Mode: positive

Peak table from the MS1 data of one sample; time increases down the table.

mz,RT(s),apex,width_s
839.419,794,2.3e1,14
435.231,795,5.4e1,8
338.268,795,5.0e1,9
140.997,795,3.0e1,15
112.520,795,2.7e1,18
418.221,795,2.7e1,7
184.984,796,5.5e1,33
110.022,796,2.8e1,14
263.230,797,3.7e1,7
497.287,797,1.6e1,6
115.969,798,2.8e1,14
382.152,798,1.6e1,3
158.959,798,2.7e1,4
223.984,798,1.9e1,5
145.956,799,2.4e1,22
545.349,800,7.6e1,15
457.212,800,4.1e1,6
340.337,800,1.9e1,5
111.525,801,4.3e1,19
749.372,801,1.6e1,5
338.267,802,3.7e1,5
491.136,802,3.3e1,5
261.216,802,2.7e1,5
335.242,802,2.6e1,4
100.016,802,1.7e1,31
241.884,802,1.5e1,5
165.986,803,2.0e1,4
779.397,803,6.1e1,11
113.970,803,2.2e1,5
774.446,804,3.6e1,13
101.078,804,1.6e1,9
336.312,805,2.8e1,3
510.257,805,1.6e1,5
565.168,807,1.9e1,12
473.238,807,8.0e1,16
506.229,807,2.9e1,4
524.329,808,2.6e1,5
110.024,808,2.0e1,5
113.970,808,1.7e1,5
991.467,809,2.4e1,3
